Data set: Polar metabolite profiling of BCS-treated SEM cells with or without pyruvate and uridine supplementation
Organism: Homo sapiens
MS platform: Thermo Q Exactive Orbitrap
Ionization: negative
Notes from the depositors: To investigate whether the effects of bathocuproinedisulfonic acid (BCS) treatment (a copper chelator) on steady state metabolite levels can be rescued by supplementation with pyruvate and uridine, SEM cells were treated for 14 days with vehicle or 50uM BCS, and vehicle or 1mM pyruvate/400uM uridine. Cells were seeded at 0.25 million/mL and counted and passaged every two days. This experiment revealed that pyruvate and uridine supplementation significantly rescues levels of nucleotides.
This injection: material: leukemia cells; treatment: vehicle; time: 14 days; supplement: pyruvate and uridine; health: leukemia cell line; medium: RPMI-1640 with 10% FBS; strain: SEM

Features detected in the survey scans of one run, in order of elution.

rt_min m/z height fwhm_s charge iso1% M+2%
6.56 321.985 1.9e5 7 - - -
6.56 154.984 1.6e5 9 - - -
6.56 153.991 1.4e5 16 - - -
6.56 156.001 8.8e4 6 - - -
6.56 277.943 8.7e4 4 - - -
6.56 135.945 6.9e4 15 - - -
6.56 118.014 6.0e4 9 - - -
6.56 382.965 5.7e4 9 - - -
6.56 309.171 5.5e4 15 - - -
6.58 158.127 1.3e5 75 - - -
6.58 129.030 7.9e4 33 - - -
6.58 198.061 6.5e4 30 - - -
6.61 553.003 1.2e6 40 1 24 -
6.61 121.029 1.0e6 55 - - -
6.61 143.108 9.5e5 48 - - -
6.61 337.022 2.2e5 108 - - -
6.61 197.996 1.3e5 11 - - -
6.61 577.003 1.1e5 49 - - -
6.61 200.174 7.7e4 33 - - -
6.61 111.020 6.5e4 12 - - -
6.61 100.004 6.2e4 9 - - -
6.61 400.948 6.2e4 20 - - -
6.61 257.239 5.5e4 6 - - -
6.61 135.045 5.5e4 6 - - -
6.61 127.040 5.4e4 6 - - -
6.63 384.975 3.8e5 50 - - -
6.63 770.962 1.4e5 18 - - -
6.63 699.021 1.3e5 26 - - -
6.63 146.025 1.1e5 106 - - -
6.63 750.981 8.7e4 12 - - -
6.63 116.080 7.8e4 8 - - -
6.63 112.012 7.7e4 38 - - -
6.63 203.017 7.3e4 14 - - -
6.63 131.024 6.1e4 6 - - -
6.63 228.993 5.6e4 10 - - -
6.66 736.996 5.3e4 9 - - -
6.68 334.975 6.2e4 27 - - -
6.68 425.988 2.9e5 23 1 16 -
6.68 338.015 2.3e5 61 - - -
6.68 802.932 8.9e4 9 - - -
6.68 124.988 7.0e4 9 - - -
6.70 335.050 5.5e4 26 - - -
6.71 281.248 4.7e5 3 1 18 -
6.71 279.233 1.6e5 3 - - -
6.71 721.002 1.3e5 21 - - -
6.71 715.015 1.2e5 18 - - -
6.71 118.030 7.3e4 9 - - -
6.71 208.986 6.7e4 11 - - -
6.71 116.983 5.4e4 12 - - -
6.73 197.977 1.3e5 21 - - -
6.73 197.913 5.9e4 23 - - -
6.76 229.986 1.2e6 3 - - -
6.76 408.059 1.1e6 3 - - -
6.76 274.000 1.0e6 3 - - -
6.76 260.993 8.8e5 3 1 13 -
6.76 427.054 7.3e5 3 - - -
6.76 586.993 6.3e5 3 1 24 13
6.76 276.987 6.2e5 3 - - -
6.76 390.049 6.1e5 6 - - -
6.76 289.037 5.9e5 3 - - -
6.76 390.036 4.8e5 3 - - -
6.76 350.976 3.9e5 3 - - -
6.76 321.001 3.8e5 3 - - -
6.76 172.958 3.5e5 6 - - -
6.76 363.038 3.1e5 3 1 14 -
6.76 407.063 3.0e5 6 - - -
6.76 122.991 2.9e5 6 - - -
6.76 273.976 2.9e5 6 - - -
6.76 625.951 2.8e5 3 - - -
6.76 812.923 2.6e5 8 - - -
6.76 392.036 2.5e5 3 1 41 -
6.76 395.176 2.3e5 8 - - -
6.76 398.956 2.3e5 3 - - -
6.76 394.760 2.2e5 3 - - -
6.76 151.981 2.1e5 6 - - -
6.76 423.058 1.9e5 5 - - -
6.76 261.981 1.8e5 5 - - -
6.76 231.989 1.8e5 5 - - -
6.76 275.029 1.7e5 8 - - -
6.76 333.019 1.7e5 3 - - -
6.76 277.943 1.7e5 4 - - -
6.76 389.053 1.2e5 3 - - -
6.76 406.043 1.2e5 3 - - -
6.76 349.014 1.2e5 3 - - -
6.76 177.092 1.1e5 101 - - -
6.76 154.984 1.1e5 6 - - -
6.76 303.045 9.7e4 3 - - -
6.76 154.996 9.7e4 8 - - -
6.76 354.011 7.8e4 10 - - -
6.76 386.973 7.6e4 7 - - -
6.76 169.098 7.5e4 29 - - -
6.76 167.988 7.3e4 6 - - -
6.76 585.981 7.1e4 5 - - -
6.76 417.949 6.8e4 2 - - -
6.76 239.140 6.6e4 6 - - -
6.76 142.014 6.0e4 8 - - -
6.76 459.905 6.0e4 43 - - -
6.76 159.103 5.7e4 15 - - -
6.76 363.179 5.6e4 9 - - -
6.76 274.892 5.4e4 15 - - -
